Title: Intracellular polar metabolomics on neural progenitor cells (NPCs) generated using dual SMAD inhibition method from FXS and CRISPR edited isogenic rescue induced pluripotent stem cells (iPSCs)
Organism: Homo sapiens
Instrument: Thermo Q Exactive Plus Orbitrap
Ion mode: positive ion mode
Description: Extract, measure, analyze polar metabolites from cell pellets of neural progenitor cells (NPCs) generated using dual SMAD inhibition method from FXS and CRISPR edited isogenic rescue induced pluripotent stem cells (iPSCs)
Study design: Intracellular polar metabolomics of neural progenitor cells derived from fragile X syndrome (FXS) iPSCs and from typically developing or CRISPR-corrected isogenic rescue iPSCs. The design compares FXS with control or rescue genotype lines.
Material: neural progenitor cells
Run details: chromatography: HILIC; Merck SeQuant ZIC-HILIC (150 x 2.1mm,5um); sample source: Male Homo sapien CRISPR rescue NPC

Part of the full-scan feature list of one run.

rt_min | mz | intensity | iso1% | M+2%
12.45 | 174.076 | 6.2e4 | - | -
12.45 | 212.105 | 5.8e4 | - | -
12.45 | 134.118 | 5.2e4 | - | -
12.48 | 191.102 | 4.0e5 | - | -
12.48 | 445.112 | 7.3e4 | - | -
12.50 | 258.061 | 8.2e5 | 13 | -
12.50 | 194.045 | 7.0e5 | 11 | -
12.50 | 212.055 | 6.4e5 | - | -
12.50 | 84.045 | 4.4e5 | - | -
12.50 | 385.072 | 3.5e5 | 21 | -
12.50 | 240.050 | 3.0e5 | - | -
12.50 | 468.182 | 2.3e5 | 26 | -
12.50 | 401.049 | 1.3e5 | - | -
12.50 | 268.123 | 1.3e5 | - | -
12.50 | 176.034 | 1.2e5 | - | -
12.50 | 268.045 | 1.0e5 | - | -
12.50 | 91.054 | 8.3e4 | - | -
12.50 | 681.093 | 7.7e4 | - | -
12.50 | 156.029 | 7.1e4 | - | -
12.50 | 217.118 | 6.8e4 | - | -
12.50 | 80.518 | 5.7e4 | - | -
12.50 | 177.095 | 5.4e4 | - | -
12.50 | 270.097 | 4.9e4 | - | -
12.50 | 127.050 | 4.5e4 | - | -
12.50 | 147.084 | 4.4e4 | - | -
12.53 | 360.032 | 4.0e5 | - | -
12.53 | 222.116 | 1.4e5 | - | -
12.53 | 400.054 | 1.1e5 | - | -
12.53 | 166.050 | 1.0e5 | - | -
12.53 | 138.018 | 9.8e4 | - | -
12.53 | 255.097 | 8.7e4 | - | -
12.53 | 82.066 | 7.8e4 | - | -
12.53 | 222.039 | 7.8e4 | - | -
12.53 | 388.342 | 5.7e4 | - | -
12.53 | 100.040 | 5.3e4 | - | -
12.53 | 184.108 | 4.9e4 | - | -
12.53 | 167.093 | 4.3e4 | - | -
12.55 | 192.102 | 1.4e5 | - | -
12.55 | 710.363 | 1.1e5 | - | -
12.55 | 555.146 | 9.5e4 | - | -
12.55 | 119.085 | 8.8e4 | - | -
12.55 | 85.029 | 6.1e4 | - | -
12.55 | 182.023 | 5.1e4 | - | -
12.55 | 176.071 | 4.9e4 | - | -
12.55 | 136.097 | 4.2e4 | - | -
12.57 | 148.060 | 1.8e5 | - | -
12.60 | 91.054 | 1.0e5 | - | -
12.60 | 214.099 | 6.9e4 | - | -
12.62 | 407.054 | 1.0e5 | - | -
12.65 | 119.086 | 8.9e4 | - | -
12.65 | 89.060 | 4.9e4 | - | -
12.69 | 268.127 | 9.4e4 | - | -
12.69 | 94.045 | 7.3e4 | - | -
12.69 | 161.092 | 6.7e4 | - | -
12.69 | 96.064 | 6.2e4 | - | -
12.69 | 254.102 | 5.9e4 | - | -
12.69 | 145.062 | 5.5e4 | - | -
12.69 | 235.107 | 5.3e4 | - | -
12.72 | 218.984 | 8.3e4 | - | -
12.72 | 112.095 | 5.4e4 | - | -
12.74 | 140.118 | 5.6e5 | - | -
12.74 | 779.425 | 1.8e5 | - | -
12.74 | 136.056 | 7.5e4 | - | -
12.74 | 142.123 | 6.1e4 | - | -
12.74 | 211.144 | 5.9e4 | - | -
12.74 | 105.045 | 5.8e4 | - | -
12.77 | 714.389 | 1.2e5 | - | -
12.77 | 715.059 | 1.2e5 | - | -
12.77 | 857.267 | 9.7e4 | - | -
12.77 | 89.073 | 6.7e4 | - | -
12.77 | 236.112 | 5.7e4 | - | -
12.77 | 182.092 | 5.6e4 | - | -
12.77 | 190.086 | 5.1e4 | - | -
12.77 | 146.137 | 5.0e4 | - | -
12.79 | 714.475 | 2.2e5 | 124 | -
12.79 | 194.093 | 5.3e4 | - | -
12.81 | 714.641 | 2.9e5 | - | -
12.81 | 142.948 | 6.0e4 | - | -
12.81 | 168.138 | 6.0e4 | - | -
12.84 | 70.066 | 5.6e5 | - | -
12.84 | 714.724 | 4.5e5 | - | -
12.84 | 779.791 | 1.1e5 | - | -
12.84 | 167.118 | 7.1e4 | - | -
12.84 | 221.017 | 5.5e4 | - | -
12.84 | 278.995 | 4.8e4 | - | -
12.86 | 779.698 | 1.5e5 | - | -
12.86 | 857.469 | 8.5e4 | - | -
12.86 | 145.049 | 8.0e4 | - | -
12.86 | 177.066 | 5.9e4 | - | -
12.86 | 100.025 | 5.1e4 | - | -
12.89 | 714.558 | 2.8e5 | 84 | -
12.89 | 779.608 | 2.1e5 | - | -
12.89 | 779.517 | 1.8e5 | - | -
12.89 | 88.079 | 7.0e4 | - | -
12.89 | 270.097 | 5.6e4 | - | -
12.89 | 167.154 | 4.8e4 | - | -
12.91 | 160.181 | 7.4e4 | - | -
12.91 | 118.082 | 7.1e4 | - | -
12.91 | 169.134 | 4.7e4 | - | -
12.93 | 157.108 | 9.9e4 | - | -
12.93 | 91.054 | 8.8e4 | - | -
12.93 | 151.035 | 7.7e4 | - | -
12.93 | 391.052 | 7.1e4 | - | -
12.93 | 119.035 | 6.9e4 | - | -
12.93 | 134.118 | 6.1e4 | - | -
12.93 | 214.107 | 5.5e4 | - | -
12.96 | 710.076 | 1.1e5 | - | -
12.96 | 119.085 | 9.2e4 | - | -
12.96 | 120.066 | 6.5e4 | - | -
12.96 | 150.112 | 6.4e4 | - | -
12.96 | 508.003 | 6.2e4 | - | -
12.96 | 198.123 | 4.9e4 | - | -
12.96 | 182.023 | 4.7e4 | - | -
12.98 | 176.116 | 6.9e5 | - | -
12.98 | 219.109 | 6.8e5 | - | -
12.98 | 238.114 | 2.3e5 | - | -
12.98 | 136.067 | 9.0e4 | - | -
12.98 | 88.074 | 8.6e4 | - | -
12.98 | 150.091 | 7.5e4 | - | -
12.98 | 87.044 | 6.6e4 | - | -
12.98 | 156.149 | 6.0e4 | - | -
12.98 | 174.076 | 5.5e4 | - | -
12.98 | 122.096 | 5.2e4 | - | -
12.98 | 110.073 | 4.7e4 | - | -
12.98 | 165.070 | 3.8e4 | - | -
13.01 | 130.097 | 7.2e5 | - | -
13.01 | 158.092 | 5.4e5 | - | -
13.01 | 197.101 | 3.9e5 | - | -
13.01 | 386.206 | 2.1e5 | - | -
13.01 | 219.083 | 1.4e5 | - | -
13.01 | 114.078 | 6.7e4 | - | -
13.01 | 127.050 | 6.1e4 | - | -
13.01 | 239.160 | 5.8e4 | - | -
13.01 | 215.139 | 5.6e4 | - | -
13.01 | 172.133 | 5.5e4 | - | -
13.01 | 208.165 | 5.0e4 | - | -
13.03 | 131.129 | 9.1e4 | - | -
13.03 | 237.081 | 8.8e4 | - | -
13.03 | 254.102 | 8.8e4 | - | -
13.03 | 118.134 | 8.2e4 | - | -
13.03 | 218.081 | 5.3e4 | - | -
13.03 | 198.112 | 4.1e4 | - | -
13.05 | 175.129 | 1.4e5 | - | -
13.05 | 91.054 | 9.4e4 | - | -
13.05 | 194.081 | 7.3e4 | - | -
13.05 | 206.025 | 6.9e4 | - | -
13.05 | 259.190 | 6.4e4 | - | -
13.05 | 226.107 | 6.4e4 | - | -
13.05 | 175.193 | 4.6e4 | - | -
13.05 | 167.093 | 4.2e4 | - | -
13.08 | 254.092 | 1.0e5 | - | -
13.08 | 298.197 | 9.5e4 | - | -
13.08 | 709.790 | 8.7e4 | - | -
13.08 | 179.090 | 7.2e4 | - | -
13.08 | 136.097 | 5.5e4 | - | -
13.10 | 70.066 | 5.8e5 | - | -
13.10 | 126.103 | 2.6e5 | - | -
13.10 | 312.212 | 1.5e5 | - | -
13.10 | 198.080 | 9.2e4 | - | -
13.10 | 239.102 | 8.0e4 | - | -
13.10 | 175.097 | 6.8e4 | - | -
13.10 | 230.140 | 6.4e4 | - | -
13.10 | 180.044 | 6.0e4 | - | -
13.10 | 217.118 | 5.7e4 | - | -
13.10 | 206.067 | 4.8e4 | - | -
13.13 | 127.087 | 5.5e5 | - | -
13.13 | 292.186 | 1.3e5 | - | -
13.13 | 72.045 | 7.1e4 | - | -
13.13 | 197.128 | 6.4e4 | - | -
13.13 | 222.116 | 6.0e4 | - | -
13.13 | 234.185 | 5.7e4 | - | -
13.13 | 219.134 | 5.5e4 | - | -
13.13 | 100.040 | 4.7e4 | - | -
13.13 | 188.139 | 4.4e4 | - | -
13.15 | 247.176 | 9.3e4 | - | -
13.15 | 195.076 | 8.5e4 | - | -
13.15 | 212.212 | 7.0e4 | - | -
13.15 | 203.102 | 6.6e4 | - | -
13.15 | 176.070 | 6.3e4 | - | -
13.15 | 215.158 | 5.1e4 | - | -
13.17 | 95.061 | 8.3e5 | 7 | -
13.17 | 115.123 | 7.9e5 | - | -
13.17 | 126.103 | 2.5e5 | - | -
13.17 | 113.090 | 8.4e4 | - | -
13.17 | 142.948 | 7.2e4 | - | -
13.17 | 203.223 | 5.4e4 | - | -
13.20 | 287.123 | 6.1e4 | - | -
13.20 | 103.087 | 5.1e4 | - | -
13.22 | 241.118 | 7.3e4 | - | -
13.22 | 89.055 | 4.1e4 | - | -
13.25 | 143.118 | 6.0e4 | - | -
13.25 | 360.149 | 5.1e4 | - | -
13.27 | 229.166 | 1.4e5 | - | -
13.27 | 120.066 | 5.4e4 | - | -
13.29 | 136.067 | 1.1e5 | - | -
13.29 | 198.080 | 5.5e4 | - | -
13.29 | 165.070 | 4.9e4 | - | -
13.29 | 99.044 | 4.5e4 | - | -
13.29 | 128.090 | 4.3e4 | - | -
13.32 | 237.164 | 5.5e4 | - | -
